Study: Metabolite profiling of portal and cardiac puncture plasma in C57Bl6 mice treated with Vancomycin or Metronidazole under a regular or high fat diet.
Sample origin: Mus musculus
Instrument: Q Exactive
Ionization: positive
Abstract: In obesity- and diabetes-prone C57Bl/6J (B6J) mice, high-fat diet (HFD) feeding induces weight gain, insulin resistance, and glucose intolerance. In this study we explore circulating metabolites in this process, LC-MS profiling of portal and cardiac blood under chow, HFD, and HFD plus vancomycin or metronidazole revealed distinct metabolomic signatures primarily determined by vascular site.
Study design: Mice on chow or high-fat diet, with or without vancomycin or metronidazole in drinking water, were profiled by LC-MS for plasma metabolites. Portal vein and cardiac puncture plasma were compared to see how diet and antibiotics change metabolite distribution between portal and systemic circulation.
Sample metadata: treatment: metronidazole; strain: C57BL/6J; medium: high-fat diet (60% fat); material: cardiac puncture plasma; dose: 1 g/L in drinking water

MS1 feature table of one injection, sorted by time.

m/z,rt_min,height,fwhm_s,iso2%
167.012,9.71,1.7e6,4,-
122.071,9.71,1.2e6,5,-
188.127,9.71,1.0e6,14,-
512.983,9.71,4.1e5,9,-
144.047,9.71,2.6e5,5,-
84.959,9.72,3.0e5,3,-
79.021,9.74,2.7e6,2,-
102.127,9.74,2.3e6,1,-
167.012,9.74,1.5e6,2,-
102.127,9.77,2.4e6,3,-
128.070,9.78,1.7e5,2,-
84.959,9.79,2.9e5,5,-
527.993,9.79,2.4e5,10,-
161.128,9.80,2.5e6,1,-
174.159,9.80,3.6e5,5,-
102.127,9.81,2.4e6,2,-
527.658,9.81,3.1e5,10,-
126.102,9.82,5.8e5,4,-
148.042,9.84,1.8e5,4,-
125.986,9.85,1.4e6,1,-
81.017,9.85,1.8e5,241,-
102.127,9.85,2.5e6,2,-
102.127,9.88,2.5e6,3,-
125.986,9.88,1.4e6,2,-
513.317,9.89,1.7e5,11,-
276.153,9.90,2.0e5,6,-
542.333,9.90,2.5e5,9,-
128.070,9.90,1.8e5,17,-
170.092,9.91,4.2e5,2,-
84.959,9.92,2.7e5,59,-
542.668,9.92,2.0e5,9,-
227.112,9.93,9.3e5,5,-
102.127,9.93,2.5e6,2,-
170.091,9.95,1.9e6,2,-
126.102,9.95,2.0e5,9,-
241.153,9.96,9.2e5,9,-
125.986,9.97,1.3e6,5,-
373.217,9.97,1.8e5,6,-
167.012,10.01,1.3e6,2,-
167.012,10.05,1.3e6,2,-
125.986,10.05,1.2e6,2,-
167.012,10.07,1.2e6,6,-
125.986,10.08,1.2e6,5,-
161.128,10.12,3.1e5,4,-
102.127,10.14,2.4e6,3,-
128.070,10.15,1.9e5,3,-
125.986,10.18,1.1e6,3,-
102.127,10.19,2.3e6,2,-
357.211,10.19,3.7e5,6,-
128.070,10.19,1.7e5,5,-
167.012,10.20,1.1e6,3,-
125.986,10.22,1.1e6,2,-
355.152,10.22,3.5e5,7,-
167.012,10.24,1.2e6,2,-
143.996,10.24,3.3e5,2,-
170.092,10.25,6.8e5,3,-
125.986,10.26,1.1e6,1,-
128.070,10.27,1.8e5,2,-
102.127,10.30,2.4e6,4,-
167.012,10.30,1.1e6,27,-
125.986,10.30,1.1e6,4,-
126.054,10.32,1.8e5,3,-
171.185,10.32,3.5e5,27,-
188.115,10.33,2.6e5,4,-
111.039,10.33,1.8e5,1,-
118.064,10.36,2.0e5,130,-
125.986,10.37,1.1e6,8,-
135.101,10.37,2.4e5,54,-
128.070,10.38,1.8e5,5,-
113.107,10.39,4.9e5,3,-
102.127,10.40,2.4e6,3,-
113.107,10.41,4.5e5,1,-
113.107,10.44,3.4e5,2,-
128.070,10.44,1.7e5,2,-
102.127,10.44,2.5e6,3,-
102.127,10.46,2.4e6,3,-
173.078,10.50,3.7e5,55,-
125.986,10.52,1.0e6,4,-
102.127,10.53,2.3e6,2,-
102.127,10.58,2.3e6,3,-
125.986,10.58,9.6e5,3,-
104.106,10.61,4.7e5,5,-
296.064,10.61,2.5e5,3,-
79.021,10.62,2.7e6,1,-
121.068,10.62,7.4e5,3,-
102.127,10.63,2.4e6,3,-
118.086,10.65,2.8e5,12,-
260.195,10.69,2.2e5,4,-
102.127,10.71,2.3e6,3,-
79.021,10.72,2.7e6,5,-
167.012,10.72,9.3e5,1,-
102.127,10.72,2.3e6,1,-
171.185,10.74,3.5e5,57,-
167.012,10.74,8.7e5,4,-
102.127,10.75,2.3e6,3,-
125.986,10.77,8.9e5,2,-
118.086,10.77,2.3e5,8,-
102.127,10.81,2.3e6,2,-
79.021,10.83,2.6e6,2,-
125.986,10.84,9.1e5,5,-
75.099,10.84,4.5e5,2,-
79.021,10.86,2.6e6,5,-
102.127,10.89,2.4e6,5,-
125.986,10.89,9.4e5,3,-
118.086,10.89,2.2e5,22,-
128.070,10.91,1.7e5,2,-
123.594,10.93,3.3e5,2,-
125.986,10.93,9.0e5,2,-
123.594,10.94,4.2e5,3,-
246.179,10.95,1.5e6,5,1
167.012,10.95,9.0e5,6,-
102.127,10.96,2.3e6,1,-
128.070,10.98,1.8e5,3,-
102.127,10.98,2.3e6,2,-
125.986,10.99,9.1e5,2,-
79.021,10.99,2.7e6,4,-
205.154,11.00,3.6e5,5,-
79.021,11.01,2.4e6,2,-
125.986,11.02,8.7e5,2,-
128.070,11.02,1.8e5,2,-
102.127,11.03,2.3e6,3,-
167.012,11.06,8.1e5,5,-
102.127,11.07,2.3e6,3,-
79.021,11.08,2.5e6,4,-
242.640,11.11,1.3e6,7,-
125.986,11.11,8.7e5,4,-
167.012,11.11,8.3e5,7,-
79.021,11.15,2.6e6,3,-
167.012,11.22,7.7e5,4,-
125.986,11.24,8.8e5,4,-
79.021,11.24,2.3e6,1,-
128.070,11.25,1.7e5,2,-
129.102,11.28,9.9e5,4,-
184.072,11.30,1.9e6,15,-
125.986,11.32,8.7e5,5,-
102.127,11.32,2.3e6,2,-
102.127,11.34,2.2e6,2,-
125.986,11.35,9.0e5,2,-
130.086,11.36,2.6e5,7,-
79.021,11.37,2.7e6,4,-
125.986,11.37,8.9e5,2,-
214.646,11.37,2.9e5,6,-
141.958,11.37,2.8e5,35,-
79.021,11.38,2.6e6,1,-
102.127,11.38,2.3e6,1,-
128.070,11.38,1.8e5,9,-
79.021,11.39,2.3e6,2,-
79.021,11.44,2.6e6,2,-
125.986,11.44,8.4e5,3,-
102.127,11.48,2.3e6,3,-
125.986,11.51,9.8e5,3,-
167.012,11.51,9.0e5,14,-
118.086,11.51,2.0e5,82,-
128.070,11.51,1.7e5,2,-
357.247,11.53,7.8e5,6,-
135.101,11.54,2.3e5,34,-
179.127,11.54,2.2e6,5,-
102.127,11.55,2.3e6,5,-
125.986,11.55,8.5e5,6,-
79.021,11.55,2.2e6,2,-
128.070,11.57,1.8e5,2,-
146.164,11.58,2.0e6,143,-
79.021,11.60,2.5e6,2,-
102.127,11.61,2.2e6,2,-
128.070,11.61,1.8e5,1,-
79.021,11.64,2.5e6,4,-
102.127,11.64,2.3e6,2,-
128.070,11.66,1.8e5,1,-
125.986,11.68,8.2e5,4,-
128.070,11.68,1.7e5,2,-
147.168,11.68,1.7e5,124,-
75.100,11.69,3.9e5,2,-
79.021,11.72,2.4e6,4,-
102.127,11.72,2.2e6,3,-
125.986,11.73,8.2e5,2,-
128.070,11.73,2.0e5,3,-
102.127,11.74,2.2e6,2,-
79.021,11.76,2.6e6,5,-
167.012,11.76,7.9e5,9,-
125.986,11.77,8.2e5,4,-
128.070,11.77,1.7e5,4,-
185.128,11.78,3.5e5,6,-
102.127,11.81,2.2e6,2,-
125.986,11.81,8.3e5,7,-
128.070,11.83,1.7e5,1,-
75.100,11.84,4.0e5,2,-
79.021,11.86,2.4e6,1,-
128.070,11.86,1.7e5,3,-
79.021,11.89,2.2e6,1,-
84.959,11.90,1.7e5,8,-
79.021,11.90,2.3e6,3,-
79.021,11.93,2.6e6,7,-
102.127,11.93,2.3e6,8,-
167.012,11.93,7.5e5,20,-
125.986,11.93,8.3e5,2,-
128.070,11.94,1.8e5,3,-
125.986,11.96,7.5e5,2,-
125.986,11.99,7.8e5,1,-
75.099,12.00,4.1e5,4,-
135.101,12.00,2.2e5,14,-
